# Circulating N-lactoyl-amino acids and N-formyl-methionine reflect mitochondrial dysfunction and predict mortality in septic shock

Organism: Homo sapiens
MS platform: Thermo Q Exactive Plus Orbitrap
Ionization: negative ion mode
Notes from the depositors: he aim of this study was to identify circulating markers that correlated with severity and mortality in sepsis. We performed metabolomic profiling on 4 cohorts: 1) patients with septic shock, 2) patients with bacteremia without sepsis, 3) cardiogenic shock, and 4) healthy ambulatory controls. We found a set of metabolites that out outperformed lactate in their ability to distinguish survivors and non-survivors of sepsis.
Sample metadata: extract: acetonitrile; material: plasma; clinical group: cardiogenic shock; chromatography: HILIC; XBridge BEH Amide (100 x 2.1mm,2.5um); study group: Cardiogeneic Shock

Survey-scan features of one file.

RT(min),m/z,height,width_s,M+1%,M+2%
2.29,115.015,1.0e5,12,-,-
2.29,318.017,8.2e4,7,-,-
2.29,179.997,7.1e4,12,-,-
2.29,305.187,6.3e4,22,-,-
2.29,582.341,6.1e4,29,-,-
2.29,279.035,5.9e4,7,-,-
2.29,176.002,5.9e4,16,-,-
2.29,526.293,5.5e4,23,-,-
2.29,150.990,5.0e4,10,-,-
2.31,167.083,8.5e5,16,10,-
2.31,134.895,4.7e5,16,-,-
2.31,124.040,3.2e5,18,-,-
2.31,136.892,1.4e5,16,-,-
2.31,228.161,8.6e4,16,-,-
2.31,140.072,7.9e4,19,-,-
2.31,189.025,7.0e4,12,-,-
2.31,179.046,6.3e4,13,-,-
2.31,283.130,6.2e4,8,-,-
2.31,281.033,6.0e4,10,-,-
2.31,135.895,5.4e4,13,-,-
2.31,409.236,5.3e4,25,-,-
2.33,537.331,6.1e5,25,25,6
2.33,194.997,2.1e5,14,-,-
2.33,139.051,1.0e5,13,-,-
2.33,218.046,1.0e5,18,-,-
2.33,580.325,9.8e4,28,43,-
2.33,143.046,8.9e4,11,-,-
2.33,553.335,6.8e4,23,-,-
2.33,596.357,6.7e4,13,-,-
2.33,370.135,6.6e4,28,44,-
2.33,557.330,6.1e4,37,-,-
2.33,131.066,5.9e4,8,-,-
2.35,524.278,2.5e5,22,35,-
2.35,480.310,2.4e5,25,29,-
2.35,259.130,1.5e5,11,-,-
2.35,174.044,1.2e5,18,-,-
2.35,540.331,1.1e5,25,32,-
2.35,374.255,5.3e4,29,-,-
2.35,227.050,4.8e4,14,-,-
2.37,199.109,6.5e5,11,10,-
2.37,174.056,4.6e5,22,-,-
2.37,500.279,4.0e5,22,33,-
2.37,237.125,2.3e5,17,-,-
2.37,275.056,2.2e5,11,-,-
2.37,239.079,1.6e5,11,-,-
2.37,183.027,7.1e4,16,-,-
2.37,277.052,7.0e4,10,-,-
2.37,530.302,6.6e4,12,-,-
2.39,235.086,1.2e5,12,-,-
2.39,127.001,8.8e4,40,-,-
2.39,183.139,5.8e4,30,-,-
2.39,106.041,5.5e4,49,-,-
2.41,181.054,8.8e5,12,7,5
2.41,241.075,6.2e5,12,-,-
2.41,478.295,3.6e5,24,29,-
2.41,130.066,3.1e5,22,-,-
2.41,552.331,2.3e5,24,-,-
2.41,180.013,1.4e5,17,-,-
2.41,227.060,6.6e4,7,-,-
2.41,172.142,5.6e4,30,-,-
2.43,578.247,2.8e5,29,32,-
2.43,163.044,1.8e5,17,-,-
2.43,309.055,1.2e5,17,-,-
2.43,260.064,1.0e5,7,-,-
2.43,168.041,9.6e4,10,-,-
2.43,126.031,5.1e4,10,-,-
2.47,169.123,4.5e5,25,14,-
2.47,263.044,1.2e5,6,-,-
2.47,526.315,8.0e4,20,-,-
2.49,145.014,2.8e5,16,-,-
2.49,187.024,2.1e5,6,-,-
2.49,217.031,1.8e5,7,-,-
2.49,96.970,1.6e5,5,-,-
2.49,353.073,1.1e5,5,-,-
2.49,511.303,9.5e4,6,-,-
2.51,657.332,3.7e5,8,41,-
2.51,85.066,1.8e5,19,-,-
2.51,165.034,1.5e5,7,-,-
2.51,153.067,8.6e4,5,-,-
2.53,145.051,8.3e5,10,-,-
2.53,512.269,7.1e5,13,-,-
2.53,71.050,5.6e5,19,-,-
2.53,175.985,5.0e5,8,-,-
2.53,293.034,3.4e5,8,-,-
2.53,309.207,2.3e5,8,-,-
2.53,145.087,1.9e5,10,-,-
2.53,406.082,1.9e5,10,-,-
2.53,141.019,1.6e5,14,-,-
2.53,110.036,1.6e5,13,-,-
2.53,117.929,1.4e5,19,-,-
2.53,317.114,1.2e5,13,-,-
2.53,187.061,1.1e5,13,-,-
2.53,191.002,1.1e5,16,-,-
2.53,334.162,9.5e4,7,-,-
2.53,462.323,7.7e4,11,-,-
2.53,153.019,6.5e4,20,-,-
2.55,83.025,9.6e5,36,-,-
2.55,254.623,6.9e5,8,32,-
2.55,213.086,6.9e5,8,28,-
2.55,780.965,6.3e5,11,26,25
2.55,166.039,4.9e5,7,-,-
2.55,175.098,4.1e5,10,-,-
2.55,389.092,4.0e5,11,-,-
2.55,469.227,3.9e5,7,33,-
2.55,452.278,3.8e5,8,27,-
2.55,283.192,3.8e5,14,20,-
2.55,79.957,3.1e5,7,-,-
2.55,181.051,2.4e5,16,-,-
2.55,199.098,2.3e5,13,-,-
2.55,344.996,2.3e5,11,32,-
2.55,291.172,2.2e5,8,-,-
2.55,258.044,2.2e5,7,-,-
2.55,227.067,2.0e5,10,-,-
2.55,268.127,1.9e5,30,-,-
2.55,368.190,1.7e5,8,-,-
2.55,198.992,1.5e5,14,-,-
2.55,528.074,1.4e5,7,-,-
2.55,268.112,1.4e5,11,-,-
2.55,344.157,1.2e5,13,-,-
2.55,343.995,1.2e5,17,-,-
2.55,348.178,1.1e5,11,-,-
2.55,223.034,1.1e5,5,-,-
2.55,256.629,1.0e5,7,-,-
2.55,96.978,1.0e5,13,-,-
2.55,398.078,9.7e4,6,-,-
2.55,241.108,9.5e4,22,-,-
2.55,125.072,9.3e4,6,-,-
2.55,514.058,9.0e4,19,-,-
2.55,509.313,6.7e4,8,-,-
2.57,119.017,1.0e6,13,-,-
2.57,281.249,9.0e5,11,25,-
2.57,285.207,7.9e5,14,18,-
2.57,103.015,7.6e5,10,-,-
2.57,327.154,7.3e5,8,40,-
2.57,157.087,5.8e5,11,-,-
2.57,235.117,5.0e5,7,28,-
2.57,343.140,4.5e5,10,-,-
2.57,175.025,4.4e5,8,-,-
2.57,498.291,4.3e5,8,-,-
2.57,218.031,4.0e5,14,-,-
2.57,97.030,3.9e5,12,-,-
2.57,279.233,3.8e5,12,21,-
2.57,497.276,3.7e5,13,-,-
2.57,275.104,3.6e5,12,-,-
2.57,195.066,3.4e5,10,-,-
2.57,265.144,3.2e5,11,-,-
2.57,268.029,3.0e5,11,-,-
2.57,225.077,3.0e5,13,-,-
2.57,319.140,2.9e5,10,-,-
2.57,154.947,2.8e5,12,-,-
2.57,232.925,2.7e5,7,-,-
2.57,263.078,2.7e5,12,-,-
2.57,208.062,2.7e5,14,-,-
2.57,196.994,2.7e5,13,-,-
2.57,143.083,2.7e5,8,-,-
2.57,179.035,2.5e5,13,-,-
2.57,465.322,2.4e5,8,-,-
2.57,159.066,2.3e5,17,-,-
2.57,173.118,2.1e5,7,-,-
2.57,329.160,2.1e5,11,-,-
2.57,172.098,2.0e5,14,-,-
2.57,183.103,2.0e5,11,-,-
2.57,317.124,2.0e5,12,-,-
2.57,247.544,1.9e5,8,-,-
2.57,193.035,1.9e5,12,-,-
2.57,181.087,1.9e5,11,-,-
2.57,184.000,1.9e5,10,-,-
2.57,283.109,1.8e5,13,-,-
2.57,227.129,1.8e5,11,-,-
2.57,427.197,1.8e5,10,-,-
2.57,287.087,1.7e5,10,-,-
2.57,187.098,1.7e5,17,-,-
2.57,269.140,1.7e5,10,-,-
2.57,286.604,1.6e5,12,-,-
2.57,283.139,1.6e5,10,-,-
2.57,163.040,1.6e5,20,-,-
2.57,510.253,1.5e5,16,-,-
2.57,173.957,1.5e5,12,-,-
2.57,511.218,1.4e5,11,-,-
2.57,174.955,1.4e5,7,-,-
2.57,265.108,1.4e5,11,-,-
2.57,553.247,1.4e5,13,-,-
2.57,195.115,1.3e5,12,-,-
2.57,395.208,1.3e5,11,-,-
2.57,149.082,1.3e5,10,-,-
2.57,275.120,1.3e5,5,-,-
2.57,506.349,1.2e5,13,-,-
2.57,224.061,1.2e5,23,-,-
2.57,169.087,1.2e5,11,-,-
2.57,483.296,1.2e5,11,-,-
2.57,656.274,1.1e5,11,-,-
2.57,229.145,1.1e5,14,-,-
2.57,367.140,1.1e5,7,-,-
2.57,96.960,1.1e5,13,-,-
2.57,72.157,1.0e5,10,-,-
2.57,202.055,1.0e5,10,-,-
2.57,137.999,1.0e5,7,-,-
2.57,343.149,1.0e5,12,-,-
2.57,311.223,9.6e4,10,-,-
2.57,227.093,9.4e4,14,-,-
2.57,130.015,8.4e4,6,-,-
2.57,193.050,8.3e4,13,-,-
2.57,263.150,7.4e4,8,-,-
2.57,72.788,7.3e4,12,-,-
2.57,100.988,6.9e4,14,-,-
2.57,186.114,6.5e4,10,-,-
2.59,253.108,1.1e6,8,36,-
2.59,283.264,8.8e5,12,23,-
2.59,296.617,8.2e5,12,28,-
2.59,507.224,7.6e5,11,25,-
2.59,143.035,7.5e5,16,-,-
2.59,209.046,6.8e5,13,-,-
2.59,336.160,6.2e5,12,31,-
2.59,498.064,5.1e5,10,32,39
2.59,157.051,5.0e5,16,-,-
2.59,513.275,4.6e5,13,55,-
2.59,170.082,4.4e5,13,-,-
2.59,79.957,4.1e5,8,-,-
2.59,76.970,3.6e5,14,-,-
2.59,84.009,2.9e5,37,-,-
2.59,315.136,2.8e5,11,35,-
2.59,315.042,2.7e5,11,-,-
2.59,357.183,2.7e5,8,-,-
2.59,158.950,2.7e5,11,-,-
2.59,499.292,2.6e5,12,-,-
2.59,341.124,2.3e5,10,-,-
2.59,185.082,2.2e5,12,-,-
2.59,470.289,2.0e5,12,40,-
2.59,139.007,1.8e5,16,-,-
2.59,596.287,1.6e5,14,-,-
2.59,373.151,1.6e5,13,-,-
2.59,253.218,1.5e5,12,-,-
2.59,99.007,1.5e5,26,-,-
2.59,290.104,1.5e5,13,-,-
2.59,108.022,1.5e5,14,-,-
2.59,106.059,1.5e5,12,-,-
2.59,138.020,1.5e5,12,-,-
2.59,330.099,1.4e5,13,-,-
2.59,122.976,1.4e5,19,-,-
2.59,227.998,1.4e5,13,-,-
2.59,339.200,1.4e5,13,-,-
2.59,747.320,1.3e5,10,-,-
2.59,208.007,1.2e5,10,-,-
2.59,182.028,1.2e5,13,-,-
2.59,278.041,1.2e5,11,-,-
2.59,503.323,1.2e5,13,-,-
2.59,512.079,1.1e5,13,-,-
2.59,363.667,1.1e5,10,-,-
2.59,297.153,1.1e5,12,-,-
2.59,264.139,1.1e5,10,-,-
2.59,181.010,1.1e5,10,-,-
2.59,185.013,9.7e4,10,-,-
2.59,187.055,9.7e4,12,-,-
2.59,168.067,9.5e4,12,-,-
2.59,215.093,9.4e4,12,-,-
2.59,176.984,9.3e4,19,-,-
2.59,125.061,9.3e4,16,-,-
2.59,314.128,9.1e4,13,-,-
2.59,186.077,9.1e4,7,-,-
2.59,197.082,8.9e4,14,-,-
2.59,514.670,8.8e4,10,-,-
2.59,578.866,8.5e4,11,-,-
2.59,128.573,7.8e4,8,-,-
2.59,126.020,7.6e4,18,-,-
2.59,164.072,7.5e4,12,-,-
2.61,446.291,6.9e5,13,30,-
2.61,429.957,5.9e5,10,27,-
2.61,87.012,5.0e5,6,-,-
2.61,293.176,4.1e5,13,-,-
2.61,189.113,3.7e5,12,-,-
2.61,88.004,3.4e5,12,-,-
2.61,166.051,3.4e5,12,-,-
2.61,214.145,3.4e5,13,-,-
2.61,201.113,3.3e5,13,-,-
2.61,253.616,2.9e5,12,34,-
2.61,311.169,2.6e5,13,-,-
2.61,600.229,2.3e5,11,32,-
2.61,367.009,2.1e5,11,-,-
2.61,115.945,2.0e5,11,-,-
2.61,325.184,1.9e5,13,-,-
2.61,87.004,1.9e5,5,-,-
2.61,350.175,1.7e5,7,-,-
2.61,280.622,1.6e5,12,-,-
2.61,95.980,1.5e5,13,-,-
2.61,112.999,1.5e5,10,-,-
2.61,581.241,1.5e5,14,-,-
2.61,536.266,1.4e5,16,-,-
2.61,363.165,1.4e5,14,-,-
2.61,798.975,1.3e5,12,-,-
2.61,112.079,1.3e5,11,-,-
2.61,413.218,1.3e5,12,-,-
2.61,343.167,1.2e5,10,-,-
2.61,343.213,1.2e5,13,-,-
2.61,200.986,1.2e5,18,-,-
2.61,199.007,1.1e5,14,-,-
2.61,87.018,1.1e5,13,-,-
2.61,167.108,1.1e5,20,-,-
2.61,323.019,1.1e5,11,-,-
2.61,102.020,1.0e5,19,-,-
2.61,262.112,9.5e4,13,-,-
2.61,326.147,9.0e4,11,-,-
2.61,136.052,8.1e4,14,-,-
2.61,297.207,7.3e4,6,-,-
2.63,530.309,2.8e5,13,-,-
2.63,231.909,2.7e5,6,-,-
2.63,99.045,2.1e5,30,-,-
2.63,161.082,2.0e5,19,-,-
2.63,143.071,1.7e5,16,-,-
2.63,201.077,1.4e5,13,-,-
2.63,447.987,1.2e5,12,-,-
2.63,179.071,1.2e5,8,-,-
2.63,288.455,1.2e5,12,-,-
2.63,305.161,1.1e5,13,-,-
2.63,356.175,1.0e5,12,-,-
2.63,383.135,8.4e4,11,-,-
2.63,513.892,7.9e4,10,-,-
2.63,158.046,7.6e4,11,-,-
2.65,203.129,3.6e5,14,-,-
2.65,131.035,3.5e5,18,-,-
2.65,127.999,3.3e5,14,-,-
2.65,216.034,3.3e5,10,-,-
2.65,117.051,3.0e5,5,-,-
2.65,92.023,2.9e5,11,-,-
2.65,183.078,2.6e5,13,-,-
2.65,261.088,2.6e5,7,-,-
2.65,117.051,2.3e5,6,-,-
2.65,154.051,2.3e5,12,-,-
2.65,127.076,1.8e5,16,-,-
2.65,194.068,1.6e5,11,-,-
2.65,173.045,1.6e5,18,-,-
2.65,185.046,1.2e5,14,-,-
2.65,430.104,1.1e5,10,-,-
2.65,263.628,9.4e4,10,-,-
2.65,212.012,9.3e4,13,-,-
2.65,164.035,9.0e4,11,-,-
2.67,334.915,4.1e5,10,34,-
2.67,180.034,3.2e5,13,-,-
2.67,112.004,3.1e5,12,-,-
2.67,223.098,2.3e5,22,-,-
2.67,207.086,2.1e5,14,-,-
2.67,177.041,2.0e5,13,-,-
2.67,118.041,1.9e5,17,-,-
2.67,173.082,1.8e5,16,-,-
2.67,222.070,1.7e5,13,-,-
2.67,182.046,1.7e5,16,-,-
2.67,296.110,1.6e5,13,-,-
2.67,245.093,1.4e5,10,-,-
2.67,169.051,1.4e5,14,-,-
2.67,151.024,1.2e5,12,-,-
2.67,273.171,1.2e5,19,-,-
2.67,681.343,1.0e5,8,-,-
2.67,752.933,9.0e4,16,-,-
2.67,161.056,8.3e4,7,-,-
2.67,518.285,8.1e4,6,-,-
2.67,898.624,7.9e4,10,-,-
2.67,860.922,7.8e4,7,-,-
2.67,595.385,5.7e4,10,-,-
2.69,143.108,1.0e6,20,-,-
2.69,114.020,7.4e5,20,-,-
2.69,137.036,6.7e5,12,-,-
2.69,86.983,3.0e5,6,-,-
2.69,337.168,2.5e5,12,45,-
2.69,164.002,2.3e5,18,-,-
2.69,219.124,2.3e5,18,-,-
2.69,171.066,2.1e5,17,-,-
2.69,227.087,1.9e5,16,-,-
2.69,122.037,1.8e5,11,-,-
2.69,117.015,1.7e5,13,-,-
2.69,150.031,1.4e5,14,-,-
2.69,570.342,1.4e5,30,-,-
2.69,215.015,1.3e5,19,-,-
2.69,165.078,1.3e5,7,-,-
2.69,123.045,1.3e5,17,-,-
2.69,149.046,1.2e5,12,-,-
2.69,105.019,1.1e5,14,-,-
2.69,493.245,1.0e5,17,-,-
2.69,173.039,8.8e4,7,-,-
2.69,102.038,8.4e4,45,-,-
2.69,123.009,7.7e4,8,-,-
2.69,239.023,7.4e4,6,-,-
2.69,352.104,6.9e4,10,-,-
2.71,209.068,4.6e5,12,-,-
2.71,124.007,2.6e5,8,-,-
2.71,125.036,1.6e5,13,-,-
2.71,125.024,1.5e5,31,-,-
2.71,658.335,1.1e5,6,-,-
2.71,254.011,7.3e4,7,-,-
2.71,144.067,6.1e4,19,-,-
2.73,213.017,4.5e5,12,-,-
2.73,140.047,4.1e5,11,-,-
2.73,736.939,2.9e5,8,29,-
2.73,167.035,2.1e5,36,-,-
2.73,265.057,1.1e5,6,-,-
2.73,203.042,9.7e4,8,-,-
2.75,96.009,5.4e5,23,-,-
2.75,165.092,5.2e5,22,-,-
2.75,142.051,3.5e5,25,-,-
2.75,484.284,2.3e5,17,38,35
2.75,166.027,1.1e5,17,-,-
2.75,86.970,7.8e4,21,-,-
